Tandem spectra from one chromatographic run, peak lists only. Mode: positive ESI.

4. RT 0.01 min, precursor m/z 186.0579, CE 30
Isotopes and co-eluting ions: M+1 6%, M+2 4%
-----
93.057/1
106.065/6
168.048/2
186.058/100
-----

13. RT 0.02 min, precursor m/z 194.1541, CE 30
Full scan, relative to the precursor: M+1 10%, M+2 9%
-----
98.060/1
104.071/2
129.073/1
135.044/4
194.154/100
-----

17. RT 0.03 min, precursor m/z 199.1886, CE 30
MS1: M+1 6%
-----
74.096/2
80.948/1
100.076/1
199.189/100
-----

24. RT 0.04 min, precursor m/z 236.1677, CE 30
-----
73.980/3
86.959/3
90.977/3
104.071/100
133.104/16
135.083/3
141.000/13
171.120/20
194.927/3
219.047/61
236.168/45
-----

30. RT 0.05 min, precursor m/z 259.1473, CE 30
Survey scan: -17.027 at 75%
-----
80.948/100
82.945/18
219.128/21
-----

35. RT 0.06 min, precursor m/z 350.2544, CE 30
-----
76.977/2
80.948/5
90.977/3
105.073/15
109.032/9
115.094/3
133.105/49
135.084/10
143.088/16
166.103/2
171.120/100
216.020/2
218.157/16
350.255/32
-----

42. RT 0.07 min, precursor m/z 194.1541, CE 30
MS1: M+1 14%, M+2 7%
-----
98.060/1
104.071/1
135.044/5
194.154/100
-----

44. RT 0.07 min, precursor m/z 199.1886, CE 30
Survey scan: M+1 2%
-----
74.097/2
80.948/1
100.076/1
199.189/100
-----

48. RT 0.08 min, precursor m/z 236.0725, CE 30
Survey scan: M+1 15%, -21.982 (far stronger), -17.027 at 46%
-----
104.071/100
115.107/3
133.104/14
134.835/3
141.001/11
159.083/4
171.120/21
195.085/3
217.812/7
219.047/42
236.073/6
-----

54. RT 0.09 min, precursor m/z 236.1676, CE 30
-----
95.049/4
104.071/100
105.073/3
121.069/3
133.105/11
135.084/6
141.001/14
159.082/3
171.121/18
219.047/48
236.168/46
-----

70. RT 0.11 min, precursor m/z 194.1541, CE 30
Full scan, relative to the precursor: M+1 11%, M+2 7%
-----
98.060/2
104.071/1
135.044/4
194.154/100
-----

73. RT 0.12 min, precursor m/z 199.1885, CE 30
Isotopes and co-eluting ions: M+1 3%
-----
74.096/1
199.189/100
-----

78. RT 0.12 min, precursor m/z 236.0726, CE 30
-----
84.960/3
95.049/5
104.071/100
108.962/3
133.105/13
135.084/5
141.001/14
171.120/17
181.894/3
217.226/3
217.246/6
219.048/60
220.179/3
236.072/12
-----

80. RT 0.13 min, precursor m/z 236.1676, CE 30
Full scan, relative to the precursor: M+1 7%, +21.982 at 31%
-----
90.977/3
100.004/3
104.071/100
105.919/2
133.104/12
135.084/5
141.001/9
150.904/2
157.904/3
171.120/18
219.048/40
219.144/5
236.168/41
-----

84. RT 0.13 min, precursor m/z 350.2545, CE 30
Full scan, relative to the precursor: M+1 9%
-----
78.879/2
80.948/2
90.977/3
105.073/14
109.031/4
115.094/7
133.104/48
135.083/8
143.089/20
144.121/2
171.120/100
218.157/16
350.255/33
-----

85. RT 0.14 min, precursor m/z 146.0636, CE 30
-----
71.618/87
81.236/100
-----

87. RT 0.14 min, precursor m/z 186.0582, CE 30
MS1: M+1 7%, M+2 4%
-----
93.058/1
106.065/6
168.048/2
186.058/100
-----

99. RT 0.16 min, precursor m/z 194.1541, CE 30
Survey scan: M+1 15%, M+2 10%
-----
98.060/2
104.071/2
135.044/5
138.091/1
194.154/100
-----

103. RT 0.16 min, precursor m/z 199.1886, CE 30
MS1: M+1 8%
-----
74.096/1
80.948/1
199.189/100
-----

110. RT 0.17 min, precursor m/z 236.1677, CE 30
-----
104.071/100
114.125/3
133.104/12
135.084/5
141.000/12
171.120/23
199.235/3
219.048/51
219.149/5
236.168/54
-----

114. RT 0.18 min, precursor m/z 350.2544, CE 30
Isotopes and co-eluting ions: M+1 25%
-----
80.948/3
90.977/2
105.073/10
107.052/2
109.032/4
115.094/6
133.105/61
135.084/13
143.089/17
171.120/100
218.157/12
350.254/27
-----

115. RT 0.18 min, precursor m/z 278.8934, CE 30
-----
80.948/12
90.977/2
149.024/100
205.086/2
-----

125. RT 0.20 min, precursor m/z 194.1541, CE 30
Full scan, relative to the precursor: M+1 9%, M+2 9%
-----
98.060/1
104.071/2
129.073/1
135.044/4
194.154/100
-----

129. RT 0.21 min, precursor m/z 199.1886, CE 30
-----
74.097/1
100.076/1
199.189/100
-----

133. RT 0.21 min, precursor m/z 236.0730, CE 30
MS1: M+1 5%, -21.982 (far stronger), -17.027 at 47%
-----
89.004/3
90.977/3
104.071/100
133.105/6
135.084/4
141.000/5
143.088/3
171.120/19
217.829/5
219.048/33
236.072/6
-----

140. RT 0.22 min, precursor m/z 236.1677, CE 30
-----
104.071/100
105.073/3
133.104/11
135.084/10
141.001/16
161.998/3
171.121/19
219.048/38
219.147/3
236.168/56
-----

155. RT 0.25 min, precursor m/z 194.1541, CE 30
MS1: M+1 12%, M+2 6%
-----
98.060/1
104.071/2
135.044/4
194.154/100
-----

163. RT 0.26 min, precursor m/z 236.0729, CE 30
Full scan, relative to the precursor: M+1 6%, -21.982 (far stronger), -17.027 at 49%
-----
104.071/100
133.104/12
135.084/10
141.001/13
143.089/3
171.120/21
217.243/7
217.264/3
219.048/52
236.072/6
-----

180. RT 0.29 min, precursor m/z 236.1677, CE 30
-----
104.071/100
133.104/10
135.083/3
141.001/13
171.120/22
219.048/42
219.171/3
236.168/45
-----

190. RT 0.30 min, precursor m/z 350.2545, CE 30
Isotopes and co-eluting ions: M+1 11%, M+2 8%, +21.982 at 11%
-----
80.948/4
82.945/2
90.977/3
105.073/15
109.032/4
133.104/55
135.083/9
143.089/18
148.906/2
152.963/2
171.120/100
183.107/2
215.091/2
218.157/10
219.150/2
219.172/4
223.177/2
248.924/2
312.363/3
350.255/32
-----

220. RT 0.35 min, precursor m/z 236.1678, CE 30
-----
104.071/100
107.079/3
133.104/15
135.084/4
141.001/10
171.120/20
219.047/44
219.166/4
236.168/41
-----

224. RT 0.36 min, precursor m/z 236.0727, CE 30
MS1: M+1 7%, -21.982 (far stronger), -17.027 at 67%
-----
90.977/3
104.071/100
133.104/13
135.084/3
141.001/11
171.120/22
217.827/5
219.048/41
-----

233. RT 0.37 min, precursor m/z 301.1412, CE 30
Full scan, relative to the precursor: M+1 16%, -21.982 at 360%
-----
106.065/2
214.830/1
214.851/4
301.144/100
-----

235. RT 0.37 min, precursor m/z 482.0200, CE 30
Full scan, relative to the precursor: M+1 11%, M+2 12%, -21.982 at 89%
-----
104.993/12
120.969/1
142.939/100
165.014/5
168.045/3
200.018/6
241.012/15
257.006/1
273.002/5
304.991/4
319.967/5
336.964/6
402.065/2
418.020/2
482.020/53
-----

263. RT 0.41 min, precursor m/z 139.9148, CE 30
-----
72.618/95
78.072/100
98.839/83
111.637/89
-----

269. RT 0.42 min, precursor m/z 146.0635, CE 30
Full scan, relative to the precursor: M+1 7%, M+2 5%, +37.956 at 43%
-----
70.065/5
75.026/4
81.034/6
82.065/30
87.026/29
87.044/7
98.060/25
101.042/39
129.037/7
146.061/100
-----

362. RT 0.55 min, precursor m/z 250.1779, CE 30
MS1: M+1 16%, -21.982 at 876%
-----
250.178/100
-----

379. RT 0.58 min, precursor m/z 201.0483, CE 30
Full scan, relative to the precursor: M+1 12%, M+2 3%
-----
84.960/1
183.066/1
201.048/100
-----

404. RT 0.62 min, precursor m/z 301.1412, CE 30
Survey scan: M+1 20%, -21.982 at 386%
-----
101.007/1
216.947/1
301.144/100
-----

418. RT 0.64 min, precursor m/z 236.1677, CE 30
-----
84.960/2
95.049/2
104.071/100
105.073/3
133.104/13
135.083/4
141.001/8
143.089/4
155.813/2
171.120/22
217.104/8
218.096/3
219.048/34
236.168/40
-----

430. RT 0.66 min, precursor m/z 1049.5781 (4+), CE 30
-----
70.065/57
72.081/42
86.097/49
120.081/55
183.150/43
211.144/52
310.213/26
360.123/53
367.234/25
507.191/24
866.372/100
867.373/48
928.877/69
929.207/62
929.540/32
1029.584/26
1030.085/38
1030.587/27
1103.119/33
1103.618/49
1104.120/40
1110.300/30
1153.154/35
1237.711/32
1238.206/64
1238.704/52
1392.790/49
1393.292/43
-----

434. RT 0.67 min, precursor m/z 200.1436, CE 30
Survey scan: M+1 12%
-----
84.960/1
95.049/1
141.001/4
158.027/2
172.077/1
182.064/12
185.121/2
200.144/100
-----

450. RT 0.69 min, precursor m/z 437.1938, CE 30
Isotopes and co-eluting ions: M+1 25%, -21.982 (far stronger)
-----
303.120/1
437.194/100
-----

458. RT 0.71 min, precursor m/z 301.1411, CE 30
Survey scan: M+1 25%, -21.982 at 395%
-----
106.066/2
208.858/1
240.233/15
256.227/1
301.144/100
-----

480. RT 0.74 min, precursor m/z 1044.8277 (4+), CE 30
-----
70.065/89
72.081/72
86.097/68
120.081/90
183.149/62
211.145/73
270.182/34
326.117/44
344.128/88
491.195/42
737.292/40
850.377/100
851.373/43
928.879/69
929.211/52
929.534/34
1030.091/46
1103.100/36
1103.617/58
1104.115/39
1109.968/34
1110.301/44
1110.631/35
1153.142/34
1237.685/38
1238.198/53
1238.689/52
1392.819/46
-----

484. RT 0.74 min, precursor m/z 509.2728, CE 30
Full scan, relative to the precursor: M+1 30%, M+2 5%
-----
203.052/1
509.272/100
-----

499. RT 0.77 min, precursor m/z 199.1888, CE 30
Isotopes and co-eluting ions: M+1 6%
-----
74.096/2
84.960/3
199.189/100
-----

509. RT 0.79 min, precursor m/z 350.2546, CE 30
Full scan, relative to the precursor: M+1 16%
-----
80.071/2
90.976/2
105.073/14
107.052/2
109.032/3
115.094/4
133.104/54
135.084/11
143.089/17
144.120/2
171.120/100
215.901/8
218.157/16
313.936/2
350.254/37
-----

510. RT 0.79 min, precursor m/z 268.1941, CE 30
-----
167.070/1
183.092/4
184.095/7
194.972/1
198.834/1
211.123/100
219.123/2
253.170/14
268.193/93
-----

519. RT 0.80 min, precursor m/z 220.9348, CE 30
-----
84.959/6
90.977/100
218.754/2
-----

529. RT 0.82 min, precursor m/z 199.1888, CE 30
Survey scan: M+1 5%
-----
74.096/2
84.960/3
199.189/100
-----

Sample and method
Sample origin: Arabidopsis thaliana
Acquired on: Thermo Q Exactive HF hybrid Orbitrap
This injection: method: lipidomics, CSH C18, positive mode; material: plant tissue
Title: Arabidopsis Nit1 knockout metabolomics
